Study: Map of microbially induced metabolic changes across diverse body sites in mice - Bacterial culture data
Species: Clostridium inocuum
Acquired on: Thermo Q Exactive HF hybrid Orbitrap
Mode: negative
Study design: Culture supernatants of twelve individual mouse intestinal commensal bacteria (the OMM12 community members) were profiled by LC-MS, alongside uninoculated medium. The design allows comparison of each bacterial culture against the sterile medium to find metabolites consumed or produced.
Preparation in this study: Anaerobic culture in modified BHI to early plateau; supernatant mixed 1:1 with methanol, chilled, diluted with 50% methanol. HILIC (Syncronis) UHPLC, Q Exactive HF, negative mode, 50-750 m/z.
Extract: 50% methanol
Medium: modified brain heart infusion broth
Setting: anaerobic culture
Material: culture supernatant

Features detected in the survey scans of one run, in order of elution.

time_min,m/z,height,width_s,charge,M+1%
7.38,187.108,1.1e4,8,-,-
7.39,255.131,8.2e4,5,1,9
7.39,252.045,4.2e4,4,-,-
7.39,342.176,2.8e4,5,-,-
7.39,272.160,1.8e4,6,-,-
7.39,347.121,1.7e4,5,-,-
7.39,257.161,1.6e4,5,-,-
7.39,260.005,1.5e4,6,-,-
7.39,103.003,1.4e4,20,-,-
7.39,303.166,1.4e4,5,-,-
7.39,323.118,1.2e4,4,-,-
7.40,279.134,9.6e4,5,1,13
7.40,84.990,9.2e4,47,-,-
7.40,270.035,3.1e4,4,-,-
7.40,140.985,1.7e4,25,-,-
7.40,306.011,1.3e4,5,-,-
7.42,341.107,7.6e4,15,1,13
7.42,332.014,7.2e4,5,1,11
7.42,161.045,6.6e4,16,-,-
7.42,325.995,6.3e4,6,1,9
7.42,384.027,6.1e4,6,1,15
7.42,465.171,6.0e4,5,1,21
7.42,399.094,3.7e4,29,1,9
7.42,238.024,3.2e4,4,-,-
7.42,202.048,2.9e4,5,-,-
7.42,451.108,2.8e4,3,1,16
7.42,228.084,2.3e4,10,-,-
7.42,400.001,2.2e4,7,-,-
7.42,156.063,2.2e4,8,-,-
7.42,405.102,2.0e4,3,-,-
7.42,452.014,1.9e4,6,-,-
7.42,397.068,1.8e4,4,-,-
7.42,533.158,1.8e4,5,-,-
7.42,289.955,1.5e4,8,-,-
7.42,274.118,1.5e4,4,-,-
7.42,347.977,1.3e4,6,-,-
7.42,421.076,1.2e4,4,-,-
7.42,467.988,1.2e4,5,-,-
7.42,200.032,1.1e4,5,-,-
7.42,194.891,1.1e4,35,-,-
7.43,320.160,1.1e5,4,1,15
7.43,455.100,5.4e4,16,1,17
7.43,112.963,3.1e4,17,-,-
7.43,153.031,2.7e4,3,-,-
7.43,142.981,2.0e4,7,-,-
7.43,179.055,2.0e4,12,-,-
7.43,388.147,1.4e4,4,-,-
7.44,135.970,4.0e4,58,-,-
7.47,350.170,2.1e4,5,1,15
7.47,184.072,1.9e4,5,-,-
7.47,401.239,1.1e4,5,-,-
7.48,398.189,3.7e4,8,-,-
7.48,192.928,3.1e4,5,-,-
7.48,297.144,2.4e4,4,-,-
7.48,545.280,1.4e4,8,1,27
7.49,369.224,1.4e4,5,-,-
7.50,213.123,4.7e4,11,1,13
7.50,153.031,3.4e4,4,-,-
7.50,333.105,1.3e4,5,-,-
7.52,265.118,1.0e5,5,1,12
7.52,159.869,6.9e4,10,-,-
7.52,134.865,5.5e4,8,-,-
7.52,98.971,3.1e4,28,-,-
7.52,84.009,2.1e4,15,-,-
7.52,387.223,1.9e4,6,1,19
7.52,215.055,1.2e4,12,-,-
7.53,401.128,1.1e5,5,1,16
7.53,134.864,8.4e4,8,-,-
7.53,105.989,6.4e4,62,-,-
7.53,136.862,3.8e4,8,-,-
7.53,245.095,3.4e4,6,1,8
7.53,469.115,1.3e4,5,-,-
7.54,373.004,7.9e4,3,1,12
7.54,111.020,3.4e4,4,-,-
7.54,228.797,1.3e4,8,-,-
7.54,394.985,1.3e4,3,-,-
7.56,372.212,4.3e4,8,1,17
7.57,284.098,4.7e4,49,1,10
7.57,298.176,2.3e4,5,1,17
7.57,344.181,1.4e4,5,-,-
7.57,585.302,1.2e4,5,1,37
7.57,192.077,1.1e4,37,-,-
7.58,166.053,8.7e4,61,-,-
7.58,180.878,6.6e4,11,-,-
7.58,291.145,5.9e4,4,1,12
7.58,337.150,4.6e4,4,1,18
7.58,396.031,2.3e4,4,-,-
7.58,392.181,1.1e4,5,-,-
7.59,247.808,1.1e5,9,-,-
7.59,316.737,5.2e4,11,-,-
7.59,249.807,4.6e4,8,-,-
7.61,193.072,4.2e4,5,-,-
7.61,180.875,1.1e4,9,-,-
7.62,452.920,4.0e4,10,-,-
7.62,112.993,1.3e4,18,-,-
7.63,210.087,8.1e4,5,1,9
7.63,520.907,2.0e4,10,-,-
7.63,468.894,1.9e4,11,1,10
7.63,409.244,1.7e4,8,1,29
7.63,278.074,1.4e4,5,-,-
7.63,333.105,1.4e4,5,-,-
7.63,112.993,1.2e4,11,-,-
7.63,123.911,1.2e4,30,-,-
7.63,240.098,1.1e4,6,-,-
7.64,265.118,9.6e4,5,1,12
7.64,113.007,7.3e4,10,-,-
7.64,536.881,1.3e4,11,-,-
7.64,588.895,1.1e4,10,-,-
7.64,112.995,1.1e4,7,-,-
7.66,384.933,8.1e4,11,1,6
7.66,272.160,6.1e4,5,1,12
7.66,112.963,5.7e4,6,-,-
7.66,332.920,5.0e4,14,-,-
7.66,184.072,3.2e4,7,-,-
7.66,400.907,2.8e4,11,-,-
7.66,329.042,2.1e4,5,-,-
7.66,470.223,1.3e4,10,1,23
7.66,621.215,1.2e4,13,1,32
7.66,343.197,1.2e4,5,-,-
7.66,112.975,1.1e4,13,-,-
7.66,340.147,1.1e4,5,-,-
7.67,84.990,4.9e4,31,-,-
7.67,259.985,3.2e4,5,-,-
7.67,250.030,1.3e4,5,-,-
7.67,523.250,1.3e4,7,1,31
7.67,112.977,1.2e4,11,-,-
7.67,251.100,1.1e4,4,-,-
7.67,318.017,1.1e4,4,-,-
7.68,553.228,8.1e4,14,1,30
7.68,745.320,1.7e4,5,1,36
7.69,401.238,2.3e4,5,-,-
7.69,629.327,1.4e4,5,1,36
7.69,289.150,1.2e4,4,-,-
7.71,226.130,4.7e4,4,1,10
7.71,286.092,4.3e4,4,1,14
7.71,357.213,3.0e4,5,1,22
7.71,302.171,2.2e4,10,-,-
7.71,371.228,1.6e4,12,-,-
7.72,323.082,4.6e4,5,1,9
7.72,274.118,4.3e4,4,-,-
7.72,401.128,4.0e4,17,-,-
7.72,344.181,2.5e4,5,1,18
7.72,391.069,1.4e4,5,-,-
7.72,397.205,1.3e4,3,-,-
7.72,271.069,1.2e4,5,-,-
7.72,143.118,1.2e4,6,-,-
7.73,415.197,2.1e4,6,1,24
7.74,219.080,9.4e4,4,-,-
7.74,284.160,9.1e4,6,1,13
7.74,156.077,6.0e4,5,1,5
7.74,359.132,1.8e4,5,-,-
7.74,447.223,1.6e4,7,1,23
7.76,331.106,1.0e5,6,-,-
7.76,461.271,4.7e4,4,1,21
7.76,289.079,4.7e4,5,1,16
7.76,470.187,3.6e4,5,1,21
7.76,353.092,2.1e4,3,-,-
7.77,228.098,5.1e4,5,1,9
7.77,309.132,3.6e4,5,1,12
7.77,312.116,3.3e4,4,-,-
7.77,328.186,2.7e4,5,1,18
7.77,401.067,2.4e4,5,-,-
7.77,193.072,2.3e4,5,-,-
7.77,237.098,2.3e4,5,-,-
7.77,332.138,2.1e4,4,-,-
7.77,505.297,2.1e4,4,-,-
7.77,367.108,1.8e4,4,-,-
7.77,491.281,1.8e4,5,1,30
7.77,470.260,1.2e4,5,-,-
7.77,336.155,1.1e4,5,-,-
7.78,277.118,9.3e4,3,1,14
7.78,243.145,4.3e4,4,-,-
7.78,363.187,4.2e4,5,1,16
7.78,358.171,2.9e4,5,-,-
7.78,523.213,2.7e4,5,1,23
7.78,657.322,2.4e4,18,-,-
7.78,345.105,1.5e4,4,-,-
7.78,427.254,1.2e4,16,-,-
7.80,358.197,8.8e4,4,1,17
7.80,123.911,1.5e4,8,-,-
7.80,341.181,1.2e4,5,-,-
7.81,258.144,4.7e4,5,1,12
7.81,272.160,4.4e4,4,-,-
7.81,373.207,1.9e4,5,1,19
7.81,511.215,1.9e4,5,1,27
7.81,615.312,1.9e4,7,1,30
7.81,319.089,1.5e4,6,-,-
7.81,374.170,1.1e4,16,1,28
7.82,304.129,2.1e4,6,1,15
7.82,113.009,1.7e4,4,-,-
7.83,278.113,3.7e4,4,-,-
7.83,173.092,2.4e4,5,-,-
7.83,286.109,1.1e4,8,-,-
7.85,287.067,8.3e4,3,1,7
7.85,323.082,5.4e4,4,1,9
7.85,113.008,4.5e4,14,-,-
7.85,215.103,3.4e4,7,1,12
7.85,271.069,2.9e4,4,-,-
7.85,357.213,2.7e4,4,1,14
7.85,384.173,2.5e4,4,-,-
